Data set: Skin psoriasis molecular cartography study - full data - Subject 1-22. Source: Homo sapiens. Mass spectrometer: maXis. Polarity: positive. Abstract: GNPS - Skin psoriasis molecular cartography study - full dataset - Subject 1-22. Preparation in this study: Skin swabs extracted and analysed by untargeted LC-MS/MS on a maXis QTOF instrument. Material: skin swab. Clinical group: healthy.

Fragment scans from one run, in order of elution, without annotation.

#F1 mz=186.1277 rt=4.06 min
peak_mz:
127.089; 145.103; 161.096; 163.115; 181.125
rel. int.:
7; 13; 4; 100; 42

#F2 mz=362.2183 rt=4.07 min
peak_mz:
87.048; 167.069; 186.153; 214.146; 228.157; 246.171; 247.170; 256.157; 289.191; 303.194; 327.219; 345.230; 360.199; 362.223
rel. int.:
32; 49; 24; 76; 68; 100; 33; 25; 23; 20; 19; 20; 20; 23

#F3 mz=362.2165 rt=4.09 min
peak_mz:
100.110; 101.059; 118.124; 196.140; 214.143; 215.148; 228.157; 229.165; 246.169; 256.153; 257.156; 288.181; 289.183; 362.221
rel. int.:
19; 11; 18; 8; 45; 10; 31; 11; 100; 19; 9; 17; 7; 20

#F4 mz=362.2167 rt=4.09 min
peak_mz:
88.037; 101.058; 118.122; 129.057; 196.134; 214.146; 215.144; 228.160; 246.167; 247.177; 256.152; 288.181; 318.135; 362.217
rel. int.:
8; 7; 11; 14; 12; 48; 19; 13; 100; 12; 18; 7; 7; 22

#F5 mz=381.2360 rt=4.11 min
peak_mz:
173.085; 204.139; 216.143; 224.977; 238.067; 299.175; 305.129; 310.161; 313.253; 314.251; 319.149; 321.249; 323.126; 381.235
rel. int.:
14; 10; 11; 7; 8; 17; 15; 19; 42; 21; 5; 4; 5; 100

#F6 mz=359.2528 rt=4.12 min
peak_mz:
101.119; 128.108; 129.112; 167.067; 186.107; 214.144; 215.148; 242.136; 243.138; 253.084; 282.183; 307.199; 313.255; 359.257
rel. int.:
12; 39; 14; 10; 13; 100; 16; 73; 11; 10; 14; 9; 17; 93

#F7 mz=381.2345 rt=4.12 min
peak_mz:
99.045; 128.102; 155.128; 207.131; 228.159; 243.048; 254.162; 301.111; 313.249; 314.250; 315.247; 328.080; 351.094; 381.239
rel. int.:
7; 16; 6; 8; 11; 7; 8; 7; 62; 25; 7; 7; 7; 100

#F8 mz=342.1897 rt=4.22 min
peak_mz:
113.986; 143.104; 196.127; 223.134; 228.161; 229.174; 262.134; 265.080; 268.154; 297.118; 310.157; 311.156; 331.222; 340.218
rel. int.:
19; 16; 10; 17; 55; 13; 9; 11; 71; 11; 100; 8; 8; 6

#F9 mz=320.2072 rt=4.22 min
peak_mz:
100.107; 118.122; 141.115; 187.151; 214.146; 228.157; 229.163; 246.169; 246.263; 247.167; 256.160; 261.102; 293.170; 318.297
rel. int.:
11; 6; 6; 6; 30; 71; 6; 100; 5; 13; 6; 6; 6; 6

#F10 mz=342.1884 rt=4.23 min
peak_mz:
159.096; 200.075; 215.085; 228.158; 230.158; 268.152; 310.166; 311.174; 312.185; 325.109; 340.062; 340.145; 340.286; 342.192
rel. int.:
22; 9; 18; 100; 19; 17; 42; 10; 11; 10; 13; 7; 10; 67

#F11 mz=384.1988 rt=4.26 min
peak_mz:
109.102; 135.113; 169.036; 190.059; 215.171; 228.157; 248.129; 250.140; 266.138; 310.164; 311.172; 325.022; 355.154; 384.195
rel. int.:
10; 12; 11; 11; 10; 17; 9; 25; 18; 100; 34; 10; 11; 51

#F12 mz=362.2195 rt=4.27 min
peak_mz:
118.126; 167.071; 196.977; 200.134; 214.140; 215.105; 228.163; 229.158; 246.171; 247.175; 263.168; 301.184; 328.250; 362.218
rel. int.:
31; 42; 22; 37; 22; 18; 37; 21; 100; 23; 19; 19; 18; 24

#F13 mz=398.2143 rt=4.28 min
peak_mz:
219.069; 229.144; 237.052; 242.171; 243.185; 261.192; 263.136; 264.155; 324.182; 326.178; 360.262; 383.265; 396.258; 398.219
rel. int.:
13; 10; 25; 100; 14; 11; 15; 10; 86; 31; 10; 14; 10; 33

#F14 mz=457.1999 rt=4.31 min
peak_mz:
191.070; 239.152; 241.148; 253.146; 267.145; 273.137; 297.054; 349.226; 365.105; 377.041; 382.233; 397.245; 441.207; 455.236
rel. int.:
45; 72; 41; 71; 54; 100; 41; 43; 37; 15; 50; 64; 49; 50

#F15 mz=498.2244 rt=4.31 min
peak_mz:
166.089; 167.067; 190.121; 192.082; 199.045; 221.159; 313.129; 435.208; 457.199; 458.201; 459.210; 475.208; 476.209; 482.265
rel. int.:
11; 10; 10; 10; 10; 13; 12; 12; 100; 10; 13; 56; 19; 11

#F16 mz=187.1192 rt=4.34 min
peak_mz:
100.928; 163.112; 182.120; 187.120
rel. int.:
14; 42; 17; 100

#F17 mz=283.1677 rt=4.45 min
peak_mz:
100.118; 107.049; 108.052; 133.067; 217.081; 258.079; 283.164
rel. int.:
24; 69; 35; 14; 6; 19; 100

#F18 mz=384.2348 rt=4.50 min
peak_mz:
181.124; 211.067; 214.144; 227.034; 228.159; 240.116; 253.136; 306.082; 349.231; 361.180; 366.213; 382.192; 382.256; 384.233
rel. int.:
3; 3; 9; 4; 7; 5; 3; 8; 4; 3; 4; 3; 5; 100

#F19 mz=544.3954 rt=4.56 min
peak_mz:
154.121; 186.150; 214.144; 215.146; 313.249; 314.251; 315.256; 417.236; 481.493; 493.318; 501.488; 544.393
rel. int.:
9; 7; 11; 5; 100; 14; 5; 4; 4; 5; 6; 32

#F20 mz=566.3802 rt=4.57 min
peak_mz:
112.086; 231.142; 245.138; 245.194; 247.079; 249.018; 293.027; 294.215; 311.241; 313.250; 314.251; 322.145; 335.226; 566.376
rel. int.:
8; 9; 10; 8; 12; 10; 8; 11; 9; 83; 11; 8; 12; 100

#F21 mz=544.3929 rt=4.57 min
peak_mz:
134.089; 155.117; 189.015; 190.112; 214.142; 303.133; 313.250; 314.253; 327.206; 424.465; 498.490; 519.006; 526.375; 544.400
rel. int.:
8; 12; 9; 10; 42; 10; 100; 15; 12; 10; 9; 10; 16; 24

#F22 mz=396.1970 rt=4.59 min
peak_mz:
228.159; 229.163; 396.198
rel. int.:
100; 14; 71

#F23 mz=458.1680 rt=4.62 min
peak_mz:
129.051; 173.080; 186.147; 196.135; 214.143; 215.144; 228.160; 229.163; 313.258; 314.197; 342.187; 343.198; 441.298; 458.162
rel. int.:
8; 13; 22; 20; 90; 9; 100; 11; 10; 13; 38; 13; 19; 14

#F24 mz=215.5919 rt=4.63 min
peak_mz:
100.114; 169.125; 186.143; 191.030
rel. int.:
100; 86; 64; 91

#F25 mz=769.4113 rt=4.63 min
peak_mz:
228.159; 229.162; 376.268; 396.199; 397.204; 398.251; 399.251
rel. int.:
59; 10; 8; 100; 22; 87; 13

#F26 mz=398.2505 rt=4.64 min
peak_mz:
228.160; 229.162; 250.143; 299.148; 380.238; 396.199; 398.251
rel. int.:
16; 3; 1; 2; 1; 16; 100

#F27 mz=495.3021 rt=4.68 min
peak_mz:
154.120; 186.149; 191.026; 210.150; 228.122; 228.157; 268.154; 269.154; 283.087; 307.227; 320.184; 327.265; 493.207; 495.303
rel. int.:
4; 3; 4; 6; 3; 58; 19; 9; 3; 3; 3; 22; 5; 100

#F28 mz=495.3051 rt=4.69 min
peak_mz:
143.104; 186.147; 210.149; 228.160; 229.159; 242.176; 243.173; 254.130; 254.191; 268.151; 327.265; 328.270; 349.243; 495.303
rel. int.:
3; 6; 5; 62; 7; 18; 4; 3; 3; 34; 39; 5; 7; 100

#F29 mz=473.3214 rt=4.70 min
peak_mz:
210.149; 211.153; 228.159; 229.161; 242.175; 327.265; 356.209; 473.323
rel. int.:
11; 6; 100; 7; 31; 7; 5; 25

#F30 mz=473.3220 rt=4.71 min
peak_mz:
210.148; 228.160; 229.164; 242.175; 243.179; 327.261; 473.325
rel. int.:
8; 67; 9; 100; 20; 4; 10

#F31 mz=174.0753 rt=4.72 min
peak_mz:
99.046; 116.003; 159.054
rel. int.:
100; 29; 13

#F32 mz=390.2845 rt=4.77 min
peak_mz:
100.110; 115.080; 118.116; 128.081; 226.090; 228.159; 229.166; 242.177; 243.177; 284.337; 325.150; 372.274; 373.303; 390.285
rel. int.:
18; 6; 6; 6; 6; 100; 19; 49; 20; 6; 6; 6; 5; 92

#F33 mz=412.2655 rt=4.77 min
peak_mz:
155.089; 195.041; 207.150; 240.233; 242.177; 242.266; 243.182; 313.165; 314.172; 361.125; 393.235; 398.938; 410.220; 412.265
rel. int.:
2; 2; 2; 2; 18; 2; 5; 2; 2; 2; 2; 2; 12; 100

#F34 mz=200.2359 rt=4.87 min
peak_mz:
107.051; 200.236
rel. int.:
7; 100

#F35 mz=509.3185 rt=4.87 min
peak_mz:
129.052; 131.074; 136.070; 159.008; 217.128; 242.169; 253.200; 260.125; 268.151; 327.265; 328.269; 331.255; 407.034; 509.319
rel. int.:
8; 8; 9; 9; 8; 13; 10; 10; 11; 43; 15; 8; 10; 100

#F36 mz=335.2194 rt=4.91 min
peak_mz:
95.087; 136.124; 230.936; 308.029; 317.215; 318.197; 331.213; 331.901; 335.216
rel. int.:
19; 18; 16; 14; 14; 19; 14; 8; 100

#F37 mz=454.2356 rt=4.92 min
peak_mz:
83.053; 125.032; 203.153; 214.135; 215.145; 227.125; 228.160; 230.173; 286.197; 293.211; 294.089; 326.049; 375.921; 454.240
rel. int.:
8; 8; 8; 12; 8; 8; 77; 8; 38; 8; 9; 8; 8; 100

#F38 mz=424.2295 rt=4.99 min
peak_mz:
242.175; 243.179; 424.230
rel. int.:
100; 6; 91

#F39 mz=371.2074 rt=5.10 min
peak_mz:
299.148; 313.157; 353.227; 371.204
rel. int.:
31; 8; 5; 100

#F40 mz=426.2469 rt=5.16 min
peak_mz:
109.064; 118.126; 128.110; 189.110; 202.040; 233.176; 268.178; 281.154; 299.155; 338.218; 358.258; 359.268; 380.244; 426.244
rel. int.:
19; 12; 11; 20; 19; 16; 10; 12; 12; 14; 100; 60; 15; 96

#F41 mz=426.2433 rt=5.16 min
peak_mz:
205.083; 214.141; 227.132; 245.959; 320.152; 324.240; 358.259; 360.266; 367.269; 373.258; 393.965; 405.044; 424.264; 426.245
rel. int.:
5; 5; 6; 5; 7; 5; 49; 5; 5; 5; 6; 11; 10; 100

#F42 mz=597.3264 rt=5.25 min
peak_mz:
211.097; 227.117; 268.263; 293.202; 308.207; 348.114; 356.198; 387.393; 409.220; 437.198; 453.154; 497.077; 564.354; 597.327
rel. int.:
8; 7; 11; 10; 17; 8; 12; 7; 17; 10; 8; 8; 8; 100

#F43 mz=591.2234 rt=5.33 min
peak_mz:
119.051; 137.056; 161.063; 175.073; 203.077; 205.048; 221.134; 247.059; 248.065; 265.101; 309.033; 325.146; 327.159; 591.228
rel. int.:
10; 13; 12; 16; 12; 28; 12; 100; 12; 13; 10; 10; 26; 23

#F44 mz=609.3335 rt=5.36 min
peak_mz:
154.125; 228.160; 229.164; 236.128; 261.048; 382.181; 383.196; 384.187; 441.124; 463.285; 464.305; 519.064; 609.338
rel. int.:
6; 96; 16; 5; 5; 24; 7; 5; 5; 5; 5; 4; 100

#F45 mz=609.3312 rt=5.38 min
peak_mz:
144.042; 228.160; 229.165; 231.097; 237.125; 350.227; 358.261; 380.235; 382.183; 383.191; 441.293; 463.284; 545.063; 609.335
rel. int.:
4; 90; 13; 5; 8; 5; 28; 10; 29; 7; 24; 11; 5; 100

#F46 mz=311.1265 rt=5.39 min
peak_mz:
164.112; 167.108; 179.140; 195.067; 195.103; 215.020; 218.158; 269.070; 283.175; 311.125
rel. int.:
18; 22; 9; 22; 14; 5; 11; 10; 21; 100

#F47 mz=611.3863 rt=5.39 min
peak_mz:
154.137; 228.158; 236.124; 261.139; 313.246; 314.254; 358.259; 359.261; 381.242; 382.176; 441.290; 463.282; 609.336; 611.388
rel. int.:
15; 100; 31; 15; 70; 20; 67; 24; 25; 31; 44; 17; 96; 95

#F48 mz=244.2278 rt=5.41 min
peak_mz:
113.131; 186.147; 193.119; 201.124; 214.150; 227.199; 244.224
rel. int.:
6; 7; 7; 10; 18; 26; 100

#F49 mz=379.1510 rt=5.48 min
peak_mz:
96.040; 125.095; 211.137; 259.101; 262.144; 299.155; 336.211; 343.246; 347.037; 377.136; 377.187; 377.221; 377.264; 379.150
rel. int.:
8; 8; 8; 7; 10; 6; 8; 6; 6; 8; 7; 9; 15; 100

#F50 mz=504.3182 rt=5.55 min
peak_mz:
196.136; 228.159; 229.163; 342.193; 343.192; 358.260; 504.316
rel. int.:
5; 100; 14; 9; 5; 21; 9

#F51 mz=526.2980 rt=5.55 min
peak_mz:
228.160; 229.163; 299.147; 358.260; 359.264; 380.243; 526.301
rel. int.:
64; 9; 16; 29; 7; 8; 100

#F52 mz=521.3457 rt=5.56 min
peak_mz:
196.138; 228.160; 229.161; 342.188; 358.260; 359.260; 504.313; 505.321
rel. int.:
6; 100; 13; 17; 33; 7; 24; 9

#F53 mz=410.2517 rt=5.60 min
peak_mz:
108.042; 193.125; 209.120; 211.182; 228.158; 229.164; 268.154; 269.149; 277.204; 310.164; 311.170; 375.242; 392.236; 410.247
rel. int.:
10; 13; 9; 8; 20; 10; 61; 18; 9; 100; 12; 9; 29; 52

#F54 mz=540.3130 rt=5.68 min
peak_mz:
151.114; 165.054; 185.112; 209.142; 232.135; 242.175; 243.178; 251.134; 289.936; 299.145; 366.985; 372.274; 373.274; 540.313
rel. int.:
6; 6; 5; 5; 7; 70; 9; 5; 4; 15; 4; 21; 9; 100

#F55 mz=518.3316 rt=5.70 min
peak_mz:
168.109; 210.145; 228.159; 229.166; 242.175; 243.180; 372.277
rel. int.:
5; 5; 33; 8; 100; 5; 19

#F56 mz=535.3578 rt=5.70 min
peak_mz:
196.127; 212.152; 228.162; 229.163; 233.103; 242.175; 243.177; 317.162; 351.182; 372.276; 373.269; 513.006; 518.327; 519.325
rel. int.:
9; 12; 100; 25; 10; 82; 30; 10; 10; 24; 8; 9; 77; 16

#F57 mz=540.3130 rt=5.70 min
peak_mz:
154.121; 228.160; 229.159; 232.132; 242.175; 243.179; 299.148; 313.161; 358.255; 359.271; 372.272; 373.273; 380.248; 540.312
rel. int.:
4; 51; 10; 5; 75; 12; 14; 13; 8; 3; 18; 5; 3; 100

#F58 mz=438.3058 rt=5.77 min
peak_mz:
145.122; 147.123; 213.111; 215.059; 227.124; 259.154; 277.162; 303.184; 304.185; 420.181; 421.268; 422.286; 423.326; 438.301
rel. int.:
100; 19; 14; 17; 15; 14; 54; 27; 23; 16; 30; 28; 15; 77

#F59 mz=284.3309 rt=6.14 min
peak_mz:
251.196; 284.329
rel. int.:
3; 100

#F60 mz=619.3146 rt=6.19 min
peak_mz:
246.922; 247.931; 248.920; 274.931; 287.950; 291.939; 309.949; 351.963; 393.961; 413.979; 475.990; 499.359; 540.006; 619.308
rel. int.:
4; 5; 4; 4; 3; 5; 5; 4; 4; 5; 4; 8; 11; 100

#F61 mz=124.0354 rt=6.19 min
peak_mz:
118.759; 124.032
rel. int.:
15; 100

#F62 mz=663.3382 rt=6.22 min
peak_mz:
133.083; 198.102; 309.129; 339.174; 355.986; 391.213; 543.392; 544.385; 545.402; 599.352; 626.424; 660.418; 661.358; 663.337
rel. int.:
3; 3; 3; 3; 4; 4; 16; 5; 3; 3; 3; 3; 4; 100

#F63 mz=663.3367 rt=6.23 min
peak_mz:
112.123; 151.151; 221.064; 309.127; 309.291; 315.236; 369.216; 543.384; 544.387; 562.404; 563.416; 621.421; 661.451; 663.336
rel. int.:
2; 3; 2; 3; 2; 2; 2; 9; 2; 2; 2; 2; 2; 100

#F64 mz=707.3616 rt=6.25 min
peak_mz:
127.110; 257.247; 297.192; 337.235; 343.159; 395.323; 399.239; 587.416; 588.416; 605.433; 606.440; 607.430; 627.476; 707.362
rel. int.:
3; 3; 3; 3; 3; 3; 3; 13; 6; 3; 6; 4; 4; 100

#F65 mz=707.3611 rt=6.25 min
peak_mz:
179.125; 215.158; 257.247; 324.179; 393.145; 504.291; 587.416; 588.429; 607.422; 627.476; 628.473; 652.368; 705.494; 707.364
rel. int.:
4; 4; 6; 4; 3; 3; 14; 6; 5; 3; 3; 5; 5; 100

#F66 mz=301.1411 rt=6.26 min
peak_mz:
99.109; 163.006; 206.008; 239.240; 259.111; 263.145; 265.187; 297.053; 299.270
rel. int.:
100; 73; 45; 52; 83; 42; 43; 45; 56

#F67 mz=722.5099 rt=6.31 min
peak_mz:
83.092; 90.060; 131.070; 134.089; 169.118; 193.116; 219.120; 228.177; 247.205; 248.211; 291.230; 309.169; 481.277; 722.512
rel. int.:
7; 7; 7; 7; 7; 9; 7; 7; 14; 9; 13; 13; 7; 100

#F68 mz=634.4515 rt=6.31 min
peak_mz:
159.110; 165.088; 177.113; 217.156; 247.208; 282.979; 291.229; 292.227; 358.257; 375.157; 472.310; 617.421; 618.424; 634.459
rel. int.:
19; 17; 36; 21; 49; 23; 58; 26; 78; 18; 27; 22; 21; 100

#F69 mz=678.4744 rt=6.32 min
peak_mz:
121.065; 133.086; 175.096; 189.112; 211.105; 229.198; 239.175; 245.129; 247.206; 273.217; 291.239; 316.188; 661.454; 678.472
rel. int.:
17; 33; 11; 11; 11; 13; 13; 12; 31; 13; 30; 11; 14; 100

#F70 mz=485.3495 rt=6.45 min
peak_mz:
133.089; 163.114; 165.094; 177.114; 209.119; 247.207; 248.209; 291.228; 292.232; 335.259; 359.208; 360.210; 361.199; 485.351
rel. int.:
36; 12; 19; 25; 17; 44; 17; 18; 10; 23; 100; 22; 13; 79

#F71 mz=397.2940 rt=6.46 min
peak_mz:
121.065; 122.064; 149.024; 165.088; 166.091; 175.113; 178.109; 209.115; 237.119; 247.201; 252.185; 271.153; 272.160; 379.343
rel. int.:
7; 7; 12; 17; 7; 9; 7; 14; 7; 8; 12; 100; 18; 15

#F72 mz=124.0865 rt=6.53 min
peak_mz:
123.092; 124.032; 124.087; 124.382
rel. int.:
12; 7; 100; 2

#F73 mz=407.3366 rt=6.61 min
peak_mz:
89.061; 117.093; 133.086; 169.192; 177.109; 195.169; 219.138; 228.157; 229.163; 230.082; 239.147; 257.243; 301.266; 327.131
rel. int.:
67; 29; 53; 38; 46; 27; 27; 100; 22; 33; 27; 23; 30; 20

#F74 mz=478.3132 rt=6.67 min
peak_mz:
169.049; 228.156; 268.154; 269.155; 281.952; 289.250; 310.160; 311.167; 379.243; 392.232; 393.256; 459.325; 461.301; 478.318
rel. int.:
12; 67; 53; 12; 12; 9; 100; 33; 10; 22; 9; 11; 15; 72

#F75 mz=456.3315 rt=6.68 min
peak_mz:
95.087; 127.109; 196.135; 214.146; 228.158; 229.161; 246.172; 247.175; 298.046; 307.120; 397.198; 398.203; 441.318; 456.327
rel. int.:
7; 8; 8; 31; 100; 35; 88; 13; 8; 8; 8; 8; 9; 10

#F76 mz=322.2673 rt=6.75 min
peak_mz:
98.065; 140.993; 178.059; 241.197; 263.190; 265.251
rel. int.:
100; 74; 87; 70; 52; 64

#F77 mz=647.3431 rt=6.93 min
peak_mz:
127.154; 189.116; 239.083; 269.246; 319.108; 329.310; 361.242; 401.217; 404.255; 527.388; 543.383; 545.353; 567.438; 647.341
rel. int.:
3; 3; 3; 2; 2; 3; 3; 3; 2; 8; 5; 2; 3; 100

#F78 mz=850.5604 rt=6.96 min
peak_mz:
129.052; 131.068; 173.080; 174.086; 209.110; 217.108; 247.206; 279.156; 289.252; 291.233; 292.228; 305.153; 311.211; 808.001
rel. int.:
14; 6; 100; 6; 6; 6; 15; 5; 7; 13; 7; 5; 5; 26

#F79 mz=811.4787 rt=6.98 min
peak_mz:
155.865; 173.081; 174.079; 196.074; 255.085; 287.163; 337.128; 339.170; 371.172; 519.221; 725.373; 808.537; 809.547; 811.481
rel. int.:
2; 6; 2; 2; 3; 2; 2; 2; 3; 2; 6; 3; 4; 100

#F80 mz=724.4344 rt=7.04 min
peak_mz:
166.088; 167.105; 175.105; 228.151; 240.102; 283.116; 337.183; 477.312; 637.328; 638.327; 720.480; 721.489; 722.491; 724.429
rel. int.:
3; 4; 4; 4; 4; 8; 3; 3; 9; 5; 4; 5; 4; 100

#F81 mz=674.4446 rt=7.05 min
peak_mz:
99.043; 129.057; 165.091; 173.081; 174.085; 190.131; 209.125; 217.113; 237.164; 248.209; 291.231; 387.254; 626.423; 674.447
rel. int.:
11; 14; 10; 100; 8; 7; 7; 8; 8; 16; 22; 7; 8; 67

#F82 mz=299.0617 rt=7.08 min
peak_mz:
161.031; 192.979; 209.026; 225.048; 247.247; 257.084; 258.251; 265.009; 279.943; 281.052; 283.036; 283.064; 299.064
rel. int.:
28; 24; 20; 19; 20; 19; 23; 7; 6; 19; 16; 26; 100

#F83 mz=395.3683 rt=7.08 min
peak_mz:
111.114; 160.123; 161.134; 173.125; 213.168; 231.203; 239.093; 255.213; 289.292; 299.267; 310.192; 335.088; 337.114; 395.363
rel. int.:
16; 19; 15; 21; 15; 13; 18; 20; 36; 14; 17; 14; 15; 100

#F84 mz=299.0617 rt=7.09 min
peak_mz:
189.028; 239.238; 251.054; 256.273; 265.013; 265.142; 267.004; 268.005; 268.998; 281.051; 283.026; 284.032; 285.014; 299.060
rel. int.:
13; 13; 13; 18; 14; 12; 25; 13; 10; 22; 28; 13; 16; 100

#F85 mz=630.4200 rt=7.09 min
peak_mz:
99.050; 101.057; 103.040; 164.116; 166.089; 173.080; 189.118; 193.122; 217.113; 261.147; 276.231; 291.236; 628.523; 630.419
rel. int.:
14; 6; 6; 6; 6; 100; 6; 6; 12; 7; 6; 16; 6; 66

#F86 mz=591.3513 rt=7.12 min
peak_mz:
107.082; 175.084; 195.064; 257.199; 393.343; 407.234; 411.361; 412.355; 429.371; 445.305; 506.247; 589.381; 589.432; 591.350
rel. int.:
3; 3; 4; 2; 3; 3; 29; 8; 3; 2; 4; 3; 5; 100

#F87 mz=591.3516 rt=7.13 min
peak_mz:
239.089; 393.349; 411.361; 412.364; 429.374; 430.378; 589.437; 591.349
rel. int.:
4; 4; 96; 34; 13; 6; 4; 100

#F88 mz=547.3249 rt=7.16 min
peak_mz:
137.056; 173.088; 191.184; 305.123; 327.189; 355.209; 459.324; 485.258; 489.352; 528.373; 544.411; 545.344; 545.408; 547.322
rel. int.:
4; 4; 4; 3; 3; 4; 3; 3; 5; 3; 3; 13; 5; 100

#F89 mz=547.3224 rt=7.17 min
peak_mz:
195.101; 263.132; 276.122; 283.121; 298.117; 327.142; 369.232; 414.385; 421.136; 461.796; 475.305; 501.297; 545.392; 547.323
rel. int.:
4; 3; 2; 5; 3; 3; 4; 4; 3; 3; 3; 4; 16; 100

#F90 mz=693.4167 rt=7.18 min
peak_mz:
177.116; 187.096; 190.098; 199.131; 210.086; 266.181; 267.138; 311.298; 480.336; 508.306; 575.402; 641.425; 691.476; 693.420
rel. int.:
4; 5; 4; 5; 9; 4; 3; 5; 4; 4; 4; 4; 6; 100

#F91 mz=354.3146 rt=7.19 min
peak_mz:
99.064; 121.067; 131.083; 237.190; 265.257; 297.112; 313.289; 314.301; 321.274; 331.299; 332.314; 338.347; 349.313; 354.317
rel. int.:
8; 13; 9; 11; 8; 9; 9; 10; 12; 87; 17; 9; 10; 100
